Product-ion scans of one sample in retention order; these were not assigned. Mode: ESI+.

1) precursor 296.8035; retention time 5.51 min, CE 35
  212.858	100

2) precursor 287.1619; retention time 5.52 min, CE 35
  184.989	2
  212.864	100
  227.172	4
  240.794	2
  241.967	1
  243.093	11
  269.238	6

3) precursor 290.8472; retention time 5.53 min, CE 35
  123.001	3
  206.857	100

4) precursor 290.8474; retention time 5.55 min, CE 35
  122.946	3
  206.852	100

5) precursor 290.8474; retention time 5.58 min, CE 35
  122.923	3
  206.878	100

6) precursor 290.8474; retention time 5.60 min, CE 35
  122.955	3
  206.871	100

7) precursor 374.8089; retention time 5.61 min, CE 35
  206.866	2
  212.856	1
  290.771	100
  314.867	2

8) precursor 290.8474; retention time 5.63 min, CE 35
  122.940	3
  206.910	100

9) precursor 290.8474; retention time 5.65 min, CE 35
  122.948	3
  206.859	100

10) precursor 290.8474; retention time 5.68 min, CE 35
  122.931	3
  206.883	100

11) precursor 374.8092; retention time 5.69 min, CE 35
  206.889	2
  290.758	100

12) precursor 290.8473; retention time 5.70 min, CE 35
  122.980	3
  206.813	100

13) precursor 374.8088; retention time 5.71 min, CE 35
  206.887	1
  290.711	100

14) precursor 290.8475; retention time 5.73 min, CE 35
  122.973	3
  206.847	100

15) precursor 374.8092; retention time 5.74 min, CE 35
  206.869	1
  290.765	100

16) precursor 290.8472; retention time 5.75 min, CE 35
  123.016	3
  206.877	100

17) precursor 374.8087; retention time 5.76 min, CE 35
  206.899	2
  290.741	100

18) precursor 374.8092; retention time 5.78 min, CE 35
  206.881	2
  290.776	100

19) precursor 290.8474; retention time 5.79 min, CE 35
  123.025	2
  206.869	100

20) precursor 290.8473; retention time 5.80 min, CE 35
  122.983	2
  206.847	100

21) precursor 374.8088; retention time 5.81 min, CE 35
  206.974	2
  290.746	100

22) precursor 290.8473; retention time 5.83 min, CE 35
  122.986	2
  206.851	100

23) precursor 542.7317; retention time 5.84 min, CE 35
  206.928	2
  290.823	18
  374.680	6
  458.486	100

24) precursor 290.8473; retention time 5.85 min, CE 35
  122.920	3
  206.869	100

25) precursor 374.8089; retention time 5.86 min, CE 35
  206.918	1
  290.770	100

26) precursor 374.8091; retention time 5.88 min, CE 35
  206.935	2
  290.705	100

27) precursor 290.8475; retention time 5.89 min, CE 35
  122.977	3
  200.198	1
  206.843	100

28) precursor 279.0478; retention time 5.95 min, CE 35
  150.162	15
  180.931	5
  219.045	5
  230.145	2
  233.156	6
  238.071	1
  251.132	1
  261.102	100
  263.017	1

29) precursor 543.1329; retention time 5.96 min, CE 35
  349.023	1
  363.100	74
  381.176	100
  444.959	1
  458.490	2
  481.188	2
  525.215	2

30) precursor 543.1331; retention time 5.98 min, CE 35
  347.129	1
  363.124	79
  381.172	100
  525.071	2

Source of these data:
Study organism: Eucommia ulmoides
MS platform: LTQ-FT (Thermo Fisher Scientific)
This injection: tissue: leaf; isolate: KDRI2022_SE33_EU0001; organism: Eucommia ulmoides
Dataset: Eucommia ulmoides leaf metabolite analysis
Accession: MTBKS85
